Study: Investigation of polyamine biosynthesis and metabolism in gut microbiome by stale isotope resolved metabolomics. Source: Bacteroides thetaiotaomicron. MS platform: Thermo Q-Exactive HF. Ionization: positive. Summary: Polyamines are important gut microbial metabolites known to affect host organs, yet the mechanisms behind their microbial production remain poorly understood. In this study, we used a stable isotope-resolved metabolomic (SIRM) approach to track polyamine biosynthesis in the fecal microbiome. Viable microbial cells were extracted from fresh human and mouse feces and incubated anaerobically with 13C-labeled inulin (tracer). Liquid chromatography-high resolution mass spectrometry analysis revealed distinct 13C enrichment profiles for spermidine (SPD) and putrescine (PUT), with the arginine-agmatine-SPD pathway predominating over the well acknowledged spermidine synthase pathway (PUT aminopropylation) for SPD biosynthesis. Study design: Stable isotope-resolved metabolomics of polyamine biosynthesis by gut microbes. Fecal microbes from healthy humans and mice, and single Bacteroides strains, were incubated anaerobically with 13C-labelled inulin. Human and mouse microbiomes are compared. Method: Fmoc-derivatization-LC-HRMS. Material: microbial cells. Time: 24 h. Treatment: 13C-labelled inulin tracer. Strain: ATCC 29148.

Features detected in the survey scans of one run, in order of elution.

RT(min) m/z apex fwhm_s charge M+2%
9.29 174.076 8.2e5 9 - -
9.29 582.211 7.5e5 3 2 -
9.30 481.084 1.0e6 5 - -
9.30 130.086 1.0e6 10 - -
9.30 108.537 9.2e5 28 - -
9.31 395.233 7.2e6 16 1 -
9.31 412.636 5.8e6 4 2 -
9.31 774.347 3.6e6 5 1 11
9.31 199.144 1.3e6 17 - -
9.31 81.521 1.1e6 32 - -
9.31 182.985 7.4e5 28 - -
9.32 604.241 1.7e6 5 1 -
9.32 362.136 1.6e6 11 - -
9.32 625.715 1.4e6 13 2 -
9.32 199.108 1.3e6 7 - -
9.32 699.307 1.3e6 8 - -
9.32 426.658 1.1e6 4 - -
9.33 582.260 7.6e6 6 1 -
9.33 395.197 5.8e6 7 1 -
9.33 872.798 3.1e6 10 - -
9.33 417.179 1.9e6 6 - -
9.33 173.129 1.5e6 7 - -
9.33 405.178 1.5e6 7 - -
9.33 225.102 1.5e6 9 - -
9.33 418.219 1.5e6 10 - -
9.33 524.218 1.4e6 4 1 -
9.33 374.186 1.3e6 14 - -
9.33 123.041 1.2e6 22 - -
9.33 424.620 1.2e6 9 - -
9.33 427.669 1.2e6 4 - -
9.33 429.733 1.1e6 7 - -
9.33 549.207 8.1e5 3 - -
9.34 118.087 7.2e6 11 - -
9.34 132.081 3.6e6 11 - -
9.34 543.228 3.4e6 6 1 -
9.34 383.196 3.3e6 8 1 -
9.34 104.058 2.4e6 3 - -
9.34 592.714 2.1e6 19 2 -
9.34 489.179 1.6e6 13 - -
9.34 839.295 1.4e6 15 - -
9.34 399.170 1.4e6 5 - -
9.34 229.155 1.2e6 11 - -
9.34 77.039 1.2e6 3 - -
9.34 754.371 1.1e6 15 - -
9.34 115.055 9.7e5 12 - -
9.34 433.212 9.3e5 7 - -
9.35 146.060 6.7e6 11 1 -
9.35 444.192 6.1e6 12 - -
9.35 121.071 3.2e6 11 - -
9.35 288.253 3.0e6 5 1 -
9.35 460.269 2.3e6 14 1 -
9.35 106.789 2.0e6 12 - -
9.35 170.060 1.9e6 12 - -
9.35 106.792 1.8e6 11 - -
9.35 120.973 1.2e6 10 - -
9.35 426.556 9.9e5 5 - -
9.35 368.205 8.6e5 3 - -
9.35 178.920 7.8e5 7 - -
9.35 383.175 5.4e6 10 - -
9.35 465.121 4.4e6 11 1 -
9.35 179.094 2.6e6 5 - -
9.35 805.291 2.2e6 15 2 -
9.35 171.149 1.3e6 199 - -
9.35 875.304 1.2e6 8 - -
9.35 762.406 1.1e6 6 - -
9.36 121.059 4.1e6 7 - -
9.36 231.077 4.0e6 11 - -
9.36 123.072 3.3e6 11 - -
9.36 304.871 3.1e6 7 - -
9.36 426.157 2.2e6 9 - -
9.36 382.368 1.7e6 8 - -
9.36 397.240 1.5e6 17 - -
9.36 951.865 1.4e6 16 - -
9.36 180.085 1.2e6 6 - -
9.36 459.228 1.2e6 9 - -
9.37 443.160 2.5e6 7 - -
9.37 203.081 1.7e6 11 - -
9.37 728.784 8.9e5 7 - -
9.38 77.039 2.6e6 4 - -
9.38 177.070 1.7e6 10 - -
9.38 853.322 1.4e6 8 - -
9.38 439.166 1.1e6 6 - -
9.38 560.214 8.7e5 10 - -
9.39 144.081 5.6e6 11 - -
9.39 873.300 2.1e6 11 - -
9.39 299.143 1.7e6 10 - -
9.39 384.179 1.6e6 12 - -
9.39 659.218 1.4e6 11 - -
9.39 786.317 1.1e6 7 - -
9.39 152.062 9.7e5 5 - -
9.39 124.075 7.8e5 7 - -
9.40 80.033 3.0e6 10 - -
9.40 79.019 2.3e6 50 - -
9.40 445.195 1.9e6 10 - -
9.40 224.071 1.5e6 9 - -
9.40 120.680 1.4e6 11 - -
9.40 176.062 9.8e5 10 - -
9.40 824.264 9.6e5 10 - -
9.40 240.052 9.5e5 10 - -
9.40 80.145 9.4e5 11 - -
9.41 79.922 6.4e6 10 - -
9.41 79.924 4.7e6 10 - -
9.41 556.223 4.0e6 7 1 -
9.41 80.035 2.2e6 10 - -
9.41 187.087 1.5e6 11 - -
9.41 95.050 1.5e6 10 - -
9.41 142.065 1.4e6 11 - -
9.41 342.149 1.3e6 9 - -
9.41 425.150 1.2e6 8 - -
9.41 143.073 1.1e6 10 - -
9.41 80.146 1.0e6 9 - -
9.41 183.079 9.9e5 13 - -
9.41 90.040 9.0e5 10 - -
9.41 90.039 8.9e5 10 - -
9.41 380.150 8.6e5 4 - -
9.42 316.170 7.0e6 11 1 -
9.42 138.091 5.1e6 12 - -
9.42 405.217 2.2e6 10 - -
9.42 746.271 1.8e6 16 2 -
9.42 102.047 1.8e6 10 - -
9.42 94.074 1.5e6 9 - -
9.42 451.204 1.1e6 7 - -
9.42 188.066 1.1e6 6 - -
9.42 806.294 1.1e6 15 - -
9.42 438.150 1.1e6 11 - -
9.42 400.113 1.1e6 14 - -
9.42 332.280 9.5e5 5 - -
9.43 592.212 2.6e6 20 - -
9.43 182.072 2.5e6 9 - -
9.43 121.141 2.4e6 9 - -
9.43 120.988 1.4e6 7 - -
9.43 245.107 1.4e6 8 - -
9.43 626.216 1.1e6 5 - -
9.43 182.221 1.0e6 4 - -
9.43 223.108 1.0e6 4 - -
9.44 119.069 3.7e6 10 - -
9.44 179.095 3.6e6 7 - -
9.44 246.115 3.1e6 8 - -
9.44 872.297 3.0e6 4 - -
9.44 182.091 2.3e6 11 - -
9.44 917.860 1.6e6 10 - -
9.44 476.219 1.4e6 8 - -
9.44 838.793 1.3e6 13 - -
9.44 451.154 1.2e6 11 - -
9.44 131.069 1.2e6 12 - -
9.44 382.156 9.9e5 4 - -
9.44 188.076 9.4e5 4 - -
9.44 222.113 7.9e5 15 - -
9.44 460.084 7.8e5 11 - -
9.45 102.034 4.6e6 12 - -
9.45 209.064 4.4e6 20 - -
9.45 497.243 1.5e6 6 - -
9.46 111.039 4.8e6 13 - -
9.46 730.798 2.1e6 9 - -
9.46 304.877 1.9e6 6 - -
9.46 129.092 1.1e6 3 - -
9.46 297.242 9.7e5 5 - -
9.46 179.104 9.3e5 5 - -
9.46 261.055 8.5e5 14 - -
9.46 183.081 8.1e5 6 - -
9.47 771.788 3.4e6 18 2 -
9.47 447.191 2.2e6 4 - -
9.47 377.186 1.7e6 14 - -
9.47 121.074 1.7e6 6 - -
9.47 918.864 1.4e6 7 - -
9.47 773.292 1.2e6 9 - -
9.47 489.237 1.2e6 6 - -
9.47 212.081 1.0e6 17 - -
9.47 351.116 9.5e5 5 - -
9.47 365.186 9.5e5 5 - -
9.47 418.218 9.3e5 2 - -
9.47 962.970 9.0e5 11 - -
9.48 559.211 6.6e6 16 2 -
9.48 738.285 5.3e6 15 2 -
9.48 467.254 5.0e6 6 1 -
9.48 444.112 2.3e6 14 - -
9.48 469.261 2.0e6 5 - -
9.48 507.189 1.7e6 5 - -
9.48 97.992 1.7e6 33 - -
9.48 326.175 1.7e6 7 - -
9.48 167.013 1.6e6 43 - -
9.48 891.270 9.6e5 13 - -
9.48 100.033 9.1e5 6 - -
9.48 381.160 7.8e5 4 - -
9.49 89.080 1.2e6 16 - -
9.49 951.363 1.1e6 9 - -
9.50 143.997 1.3e6 44 - -
9.50 741.293 1.1e6 9 - -
9.50 772.791 2.3e6 16 - -
9.50 731.298 1.5e6 11 - -
9.52 558.709 7.6e6 17 - -
9.52 305.128 3.0e6 9 - -
9.52 730.296 1.9e6 9 - -
9.52 337.107 1.2e6 6 - -
9.52 88.024 1.2e6 8 - -
9.52 159.029 1.1e6 8 - -
9.52 481.084 8.4e5 10 - -
9.52 467.217 7.3e5 7 - -
9.53 388.202 5.8e6 16 1 -
9.53 567.197 1.8e6 14 2 -
